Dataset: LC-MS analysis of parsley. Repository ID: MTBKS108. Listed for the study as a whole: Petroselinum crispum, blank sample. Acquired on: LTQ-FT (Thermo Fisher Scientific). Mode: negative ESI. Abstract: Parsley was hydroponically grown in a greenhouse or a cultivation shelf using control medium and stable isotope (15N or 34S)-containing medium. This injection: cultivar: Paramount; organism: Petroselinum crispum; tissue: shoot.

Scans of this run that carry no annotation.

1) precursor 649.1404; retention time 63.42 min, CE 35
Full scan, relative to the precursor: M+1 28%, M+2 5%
587.432	2
605.243	100
631.187	5

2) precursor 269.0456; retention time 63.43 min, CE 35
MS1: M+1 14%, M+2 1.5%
116.872	2
149.017	31
150.923	17
159.070	6
181.090	11
183.099	11
184.846	3
196.058	3
197.130	6
201.066	20
223.091	2
224.207	11
225.090	100
226.006	6
227.072	16
241.169	7
251.159	4

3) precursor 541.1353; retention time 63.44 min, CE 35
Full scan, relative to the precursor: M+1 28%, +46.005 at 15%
331.252	3
455.068	5
494.872	5
495.539	10
497.160	100
522.550	2
523.399	6
532.209	4

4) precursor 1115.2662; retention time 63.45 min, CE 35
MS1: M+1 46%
367.035	12
446.132	3
531.546	4
535.396	14
547.395	5
658.982	26
677.245	5
702.937	11
839.240	64
862.675	4
953.338	7
985.586	20
1007.983	3
1027.207	100
1028.043	4
1028.865	16
1052.928	16
1067.187	5
1071.069	53
1082.717	3
1096.257	3
1097.285	18

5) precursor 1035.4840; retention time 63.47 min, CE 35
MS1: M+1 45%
291.180	3
308.242	19
309.065	100
377.314	4
639.360	2
659.180	2
697.283	6
723.396	3
843.114	2
859.535	2
905.210	10
955.558	7
972.294	3
973.262	44
981.511	4
999.374	18
1005.363	2
1017.253	61
1017.877	3

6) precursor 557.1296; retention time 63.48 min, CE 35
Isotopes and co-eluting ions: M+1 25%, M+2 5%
349.130	2
471.041	3
512.612	12
513.219	100
535.098	4

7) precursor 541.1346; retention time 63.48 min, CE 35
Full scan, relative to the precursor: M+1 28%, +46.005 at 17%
336.314	2
362.298	2
363.423	2
429.480	3
451.225	3
473.221	3
493.319	4
495.309	12
497.163	100
518.705	3
522.350	8
523.304	11

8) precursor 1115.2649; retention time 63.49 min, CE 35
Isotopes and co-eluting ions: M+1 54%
679.077	6
719.131	6
761.396	5
783.583	4
821.546	25
839.418	36
844.584	12
882.069	6
936.735	10
951.252	5
952.382	7
967.458	8
983.570	4
985.355	14
986.536	6
1027.141	100
1037.401	7
1071.273	21
1072.026	7
1096.116	14
1096.803	15
1097.457	28

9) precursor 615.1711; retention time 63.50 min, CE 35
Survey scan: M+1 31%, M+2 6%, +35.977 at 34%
269.235	6
307.175	20
325.147	11
349.300	6
389.106	6
425.423	9
427.242	46
451.038	29
453.188	3
469.168	100
471.140	85
509.169	7
513.117	34
527.345	4
528.869	6
539.350	4
543.164	3
553.183	22
568.904	8
571.186	18
597.111	16
599.129	7

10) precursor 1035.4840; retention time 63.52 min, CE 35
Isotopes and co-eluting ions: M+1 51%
291.077	2
308.225	15
309.182	100
377.278	4
473.210	2
689.292	4
697.281	4
698.887	2
723.626	4
741.065	2
905.308	13
955.247	8
972.494	6
973.356	46
981.336	7
998.148	5
999.320	20
1016.552	14
1017.391	46

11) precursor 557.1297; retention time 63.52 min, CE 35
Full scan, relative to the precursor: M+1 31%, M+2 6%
513.108	100
535.137	6
539.148	3

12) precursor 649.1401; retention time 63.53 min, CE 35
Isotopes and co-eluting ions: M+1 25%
201.143	5
300.157	7
362.993	5
417.280	12
464.962	4
473.176	4
489.091	5
519.050	5
542.944	7
571.734	7
579.418	13
589.271	11
591.449	6
605.286	17
607.122	100
607.783	8
615.476	5
616.637	5
617.338	5
619.201	9
628.768	11
633.139	24

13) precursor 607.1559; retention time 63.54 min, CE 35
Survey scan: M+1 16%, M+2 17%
204.829	4
269.095	57
270.198	43
271.162	39
355.143	4
397.050	4
451.486	7
474.312	10
475.313	39
509.282	6
535.345	11
544.409	8
545.277	13
547.151	63
563.247	29
564.250	10
565.266	100
573.114	4
587.764	5
588.893	28
589.565	9
592.191	5

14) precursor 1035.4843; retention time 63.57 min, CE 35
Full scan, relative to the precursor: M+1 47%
291.116	5
308.244	23
309.052	100
351.207	3
377.214	4
473.420	3
587.088	2
638.826	2
697.307	7
723.417	7
741.050	3
825.597	3
843.325	6
905.214	10
955.404	12
973.382	48
981.427	3
991.358	4
999.211	29
1017.170	70
1017.910	3

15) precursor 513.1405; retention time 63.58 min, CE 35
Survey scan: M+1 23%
145.113	3
162.975	34
185.235	2
186.893	7
211.170	3
255.198	3
291.143	28
325.051	8
349.198	100
367.001	12
397.094	4
409.476	2
424.973	3
445.276	4
453.348	12
467.299	9
469.252	49
471.251	5
482.670	3
485.292	3
495.342	5
510.995	2

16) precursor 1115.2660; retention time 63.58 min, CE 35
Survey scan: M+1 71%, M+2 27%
702.314	4
745.007	6
778.976	6
795.458	22
838.649	10
839.341	100
855.207	9
941.121	15
976.941	7
984.695	12
985.460	33
994.926	6
1027.017	58
1027.638	8
1035.444	4
1037.635	4
1046.606	9
1062.704	7
1070.775	38
1071.404	15
1096.980	18
1097.824	30

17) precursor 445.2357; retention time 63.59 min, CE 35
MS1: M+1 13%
277.328	100
381.005	7
399.311	3
401.370	4
427.242	2

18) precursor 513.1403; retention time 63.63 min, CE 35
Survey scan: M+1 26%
163.048	31
187.153	9
207.186	3
291.205	30
325.106	5
349.241	100
367.073	9
368.163	3
381.447	5
425.061	4
426.921	3
439.270	3
445.208	11
451.479	8
453.244	22
467.047	21
469.360	54
471.495	5
477.422	6
491.804	4
493.172	3
495.367	4

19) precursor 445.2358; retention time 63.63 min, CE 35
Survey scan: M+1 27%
277.232	100
381.166	7
399.452	2
401.457	3

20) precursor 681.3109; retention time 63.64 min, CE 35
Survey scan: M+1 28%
330.883	7
380.999	7
451.031	8
459.265	5
480.795	6
529.814	10
551.544	5
579.314	4
591.168	11
605.371	14
615.429	5
619.512	7
621.493	8
631.292	8
633.365	12
635.260	6
637.366	100
641.043	12
649.374	12
658.775	10
663.420	35
664.171	7

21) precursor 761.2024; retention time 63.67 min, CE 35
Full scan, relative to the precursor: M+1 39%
269.223	7
409.240	12
425.334	3
427.187	47
451.068	5
453.177	4
469.235	5
471.182	4
509.190	17
545.135	3
569.366	4
571.227	61
573.229	59
615.118	100
617.162	25
655.287	21
659.099	4
699.170	5
701.354	4
714.529	3
716.703	10
717.356	19

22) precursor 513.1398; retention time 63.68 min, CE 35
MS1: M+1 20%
163.055	44
291.172	16
292.230	3
307.852	2
324.813	3
349.156	100
367.178	16
381.173	7
409.223	5
445.070	7
450.510	2
453.298	4
467.441	9
468.673	3
469.307	34
470.310	5
471.340	7
480.894	2
490.879	3
493.292	3

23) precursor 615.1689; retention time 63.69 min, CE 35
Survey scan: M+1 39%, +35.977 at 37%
268.985	5
307.041	9
325.124	7
349.312	13
389.109	5
425.389	9
427.261	47
451.222	33
456.345	8
469.108	91
471.105	100
495.261	9
509.065	11
513.078	33
553.234	11
561.852	7
571.148	63
583.266	6
584.526	6
587.185	5
596.168	10
597.249	33

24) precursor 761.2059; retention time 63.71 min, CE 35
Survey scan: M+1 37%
269.017	3
409.036	14
427.173	49
451.159	12
453.038	7
469.316	18
471.087	3
495.254	3
509.186	13
571.160	63
573.270	77
585.308	5
597.119	2
615.109	100
617.116	38
655.278	25
657.274	3
659.230	5
698.893	7
717.136	26
718.013	3
742.341	4

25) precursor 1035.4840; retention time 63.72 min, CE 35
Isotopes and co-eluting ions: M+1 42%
309.128	100
310.008	27
474.438	6
588.550	7
724.212	9
759.061	10
785.978	3
839.611	4
843.267	5
844.433	4
870.359	3
904.115	5
906.221	12
912.452	7
930.546	9
948.280	4
974.282	54
981.981	20
992.337	20
998.287	6
1000.323	51
1018.334	81

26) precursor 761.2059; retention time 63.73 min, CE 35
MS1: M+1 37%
409.180	13
410.185	13
426.697	6
427.474	17
428.363	38
452.258	11
469.205	19
470.213	30
509.255	7
571.350	25
572.236	72
573.326	10
574.270	61
605.100	7
614.897	29
616.208	100
617.087	9
618.135	36
656.298	38
660.119	9
699.739	6
718.017	47

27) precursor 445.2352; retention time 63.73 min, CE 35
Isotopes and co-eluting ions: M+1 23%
277.251	100
381.093	8
401.271	3
427.423	3

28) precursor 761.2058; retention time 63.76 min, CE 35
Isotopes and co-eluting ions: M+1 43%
409.193	11
425.372	2
427.198	49
451.112	7
453.255	9
469.159	12
471.191	3
491.168	3
509.208	10
571.073	69
573.207	72
597.086	2
615.133	100
617.037	38
655.179	26
659.128	6
680.114	2
699.203	5
714.447	3
715.224	3
717.173	27
743.365	3

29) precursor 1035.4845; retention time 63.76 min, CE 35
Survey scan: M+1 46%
292.078	11
308.978	95
310.171	27
473.181	17
661.836	19
692.207	15
698.169	19
705.907	10
729.326	7
742.270	10
870.617	13
905.472	15
906.527	13
947.235	10
949.983	15
955.100	11
956.373	14
964.890	10
974.382	78
982.587	9
1000.233	25
1018.342	100

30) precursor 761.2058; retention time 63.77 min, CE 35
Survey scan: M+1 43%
410.255	14
427.049	40
428.174	35
451.015	6
452.093	7
454.194	6
469.079	5
470.167	12
510.288	13
571.125	22
572.108	64
573.234	17
574.255	72
615.137	28
616.190	100
617.212	14
618.156	21
656.287	34
699.904	15
717.459	18
718.154	33
743.674	8

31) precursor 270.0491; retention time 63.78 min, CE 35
149.073	43
151.063	17
152.069	7
158.938	5
179.942	5
181.194	13
182.113	7
183.089	21
184.097	11
197.150	20
201.216	21
202.102	26
208.091	5
209.873	12
225.084	86
226.110	100
227.184	14
228.164	10
241.216	12
242.182	6
251.217	35
253.298	7

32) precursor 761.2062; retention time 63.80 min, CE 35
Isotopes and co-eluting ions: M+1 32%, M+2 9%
409.439	4
410.299	7
427.220	21
428.143	36
452.199	5
453.339	4
469.012	10
470.223	10
509.188	7
571.054	12
572.067	52
573.349	17
574.283	62
615.107	32
616.156	100
617.239	11
618.185	50
656.343	31
660.173	6
700.102	5
717.089	5
718.051	37

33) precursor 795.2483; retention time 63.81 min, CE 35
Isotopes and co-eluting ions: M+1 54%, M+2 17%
499.063	2
563.007	5
565.420	2
587.165	3
703.273	2
727.747	3
731.012	17
733.329	3
748.557	3
751.271	100
759.283	2
763.316	2
764.999	3
772.565	4
777.550	3
780.489	2

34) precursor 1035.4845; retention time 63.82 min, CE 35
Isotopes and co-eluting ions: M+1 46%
291.144	12
308.126	8
309.314	37
310.187	39
351.012	13
474.356	9
546.390	25
639.866	8
694.798	10
704.557	27
723.294	8
725.220	15
750.630	17
830.411	12
846.039	26
905.820	8
906.652	30
950.289	31
956.420	17
974.618	60
1017.898	49
1018.611	100

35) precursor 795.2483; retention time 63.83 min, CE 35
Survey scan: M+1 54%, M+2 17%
451.939	3
496.883	9
624.122	3
686.161	4
698.233	10
707.567	2
731.869	3
736.429	3
738.540	2
749.399	9
750.416	9
752.214	100
767.893	2
773.966	4
778.004	7

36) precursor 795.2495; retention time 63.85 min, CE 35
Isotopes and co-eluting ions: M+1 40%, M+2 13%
587.007	5
675.126	2
730.964	17
749.011	5
751.210	100
777.434	5

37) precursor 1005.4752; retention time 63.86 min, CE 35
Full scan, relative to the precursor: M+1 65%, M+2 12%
291.263	5
309.093	100
587.159	3
742.454	3
747.135	3
776.273	3
797.476	4
841.144	4
917.460	5
927.416	3
943.740	6
961.109	4
985.816	8
986.547	5
987.243	13

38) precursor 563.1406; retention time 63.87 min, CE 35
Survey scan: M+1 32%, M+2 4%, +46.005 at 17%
269.073	100
417.292	5
418.462	9
431.203	19
443.192	3
459.242	2
460.386	5
500.211	3
501.274	3

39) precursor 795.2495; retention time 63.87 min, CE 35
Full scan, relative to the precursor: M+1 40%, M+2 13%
474.360	2
529.543	4
545.397	3
546.437	2
560.718	2
563.345	3
619.458	3
694.378	2
698.659	2
709.883	2
731.983	7
732.596	3
744.217	3
750.267	3
751.620	26
752.458	100
753.612	3
777.216	3

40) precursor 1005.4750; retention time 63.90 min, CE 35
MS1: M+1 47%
309.014	100
748.407	3
917.233	3
929.323	2
943.453	9
974.462	2
986.118	3
987.265	26

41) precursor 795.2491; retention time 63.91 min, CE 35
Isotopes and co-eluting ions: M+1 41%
403.087	3
731.042	14
748.663	3
751.286	100
763.615	2

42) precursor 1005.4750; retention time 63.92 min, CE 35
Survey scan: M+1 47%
309.165	100
310.072	29
588.099	6
773.947	3
875.464	2
918.262	13
944.458	15
962.364	5
985.963	17
986.913	5
988.367	25

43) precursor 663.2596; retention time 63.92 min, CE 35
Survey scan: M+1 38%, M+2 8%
245.035	6
261.175	6
263.186	8
289.064	2
307.043	3
317.197	7
543.280	2
569.118	6
586.594	19
587.285	100
613.236	3
617.133	4
618.158	4
619.386	8
631.149	87
645.246	7

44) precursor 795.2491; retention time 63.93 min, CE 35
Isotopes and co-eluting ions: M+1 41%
395.383	2
484.387	5
542.086	2
563.480	4
732.013	4
735.598	4
736.534	3
746.265	4
749.675	3
751.867	32
752.474	100
762.930	4
773.652	3
778.224	4

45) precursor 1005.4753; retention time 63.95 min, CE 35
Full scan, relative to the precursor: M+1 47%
290.934	3
308.077	12
309.181	100
917.435	2
943.482	11
961.250	4
986.051	4
987.311	25

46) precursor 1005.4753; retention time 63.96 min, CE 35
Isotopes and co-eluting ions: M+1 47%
308.108	7
309.100	100
310.125	39
650.247	4
694.092	5
918.375	24
929.901	6
943.755	3
944.486	15
962.139	7
973.687	8
985.848	9
986.895	5
988.355	34

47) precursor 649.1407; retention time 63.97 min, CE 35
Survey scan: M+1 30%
463.298	2
491.189	20
587.298	5
605.181	100
630.471	10
631.235	71

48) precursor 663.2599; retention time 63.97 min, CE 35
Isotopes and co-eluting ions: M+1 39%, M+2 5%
245.018	4
261.103	3
263.105	5
339.120	2
569.230	3
587.253	100
601.301	3
617.109	2
619.250	3
631.204	70
645.008	4

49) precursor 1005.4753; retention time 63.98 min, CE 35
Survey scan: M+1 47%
309.133	100
310.223	36
311.262	20
417.066	9
579.345	5
587.307	7
588.005	9
697.609	3
867.643	4
919.357	13
935.661	7
945.436	11
962.856	21
987.350	3
989.360	41

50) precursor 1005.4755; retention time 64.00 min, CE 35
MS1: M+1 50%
291.026	4
292.239	2
308.019	7
309.089	100
310.175	24
918.489	5
944.193	15
986.038	7
988.197	28

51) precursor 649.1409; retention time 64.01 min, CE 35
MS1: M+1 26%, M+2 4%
463.180	4
491.172	31
513.148	2
587.384	3
589.312	2
605.240	100
617.250	3
631.201	82

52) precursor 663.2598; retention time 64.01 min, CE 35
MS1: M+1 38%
245.107	4
261.114	3
263.245	4
339.203	2
587.183	100
619.317	4
631.087	63
645.148	5

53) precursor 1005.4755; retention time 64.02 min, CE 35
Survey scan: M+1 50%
292.843	5
309.083	100
310.217	21
311.106	76
417.437	13
461.311	9
563.376	15
739.527	6
859.204	5
875.443	4
885.279	2
913.484	8
919.592	5
945.311	34
952.680	8
963.172	10
964.550	8
971.303	2
983.753	19
987.666	3
989.229	34

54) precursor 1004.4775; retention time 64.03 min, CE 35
290.039	11
308.130	100
587.177	7
856.096	5
873.416	4
909.224	4
918.528	5
932.657	11
942.565	22
960.271	14
972.536	4
973.683	10
984.049	4
985.784	11

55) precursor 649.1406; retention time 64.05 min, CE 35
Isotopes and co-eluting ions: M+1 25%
491.223	26
587.092	3
605.193	100
616.250	2
630.598	22
631.255	67

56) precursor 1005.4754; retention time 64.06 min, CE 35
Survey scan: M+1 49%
309.107	100
310.083	71
311.081	56
419.732	4
520.367	7
545.322	7
546.152	4
563.406	8
587.076	6
703.221	5
741.935	6
860.949	7
863.302	4
915.364	9
918.593	5
944.922	4
945.680	15
961.107	9
963.321	14
977.045	13
988.008	14
989.132	23

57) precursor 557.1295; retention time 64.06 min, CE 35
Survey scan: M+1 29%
349.023	2
471.035	5
513.074	100
539.292	3

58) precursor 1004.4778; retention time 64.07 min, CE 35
289.865	24
307.349	14
308.022	100
511.380	5
564.968	4
674.384	6
917.702	3
921.999	3
942.458	13
946.593	3
960.492	4
966.853	7
986.402	12

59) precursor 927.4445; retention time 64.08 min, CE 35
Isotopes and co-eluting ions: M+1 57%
291.102	3
293.113	2
309.118	16
327.253	43
353.118	2
527.296	3
545.177	19
563.312	12
571.209	3
589.272	6
677.438	3
695.252	8
711.445	5
777.314	2
795.271	10
807.530	3
820.780	3
821.494	55
839.388	100
865.355	9
883.345	24
909.378	77

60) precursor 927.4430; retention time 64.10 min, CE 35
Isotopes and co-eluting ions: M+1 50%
309.279	13
327.233	39
353.291	6
527.203	3
545.354	24
563.362	11
589.243	6
607.336	2
659.427	2
677.244	6
695.423	5
711.292	4
765.576	2
777.287	3
795.355	11
807.317	2
821.326	57
839.351	100
840.427	3
865.426	7
883.392	24
909.413	76

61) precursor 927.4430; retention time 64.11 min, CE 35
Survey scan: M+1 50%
309.165	9
310.273	6
327.160	35
328.251	19
352.900	3
545.190	13
546.301	16
563.301	5
564.302	7
589.303	5
590.183	6
696.183	3
796.450	8
821.437	11
822.342	58
839.344	12
840.346	100
866.451	9
883.811	7
884.452	19
909.675	16
910.463	75

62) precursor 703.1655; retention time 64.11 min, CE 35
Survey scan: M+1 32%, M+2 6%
451.167	6
615.188	3
617.159	6
659.019	100

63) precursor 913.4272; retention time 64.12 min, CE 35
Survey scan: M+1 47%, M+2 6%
459.299	10
477.145	4
565.229	3
709.294	5
797.254	100
825.323	10
869.389	15
895.294	3
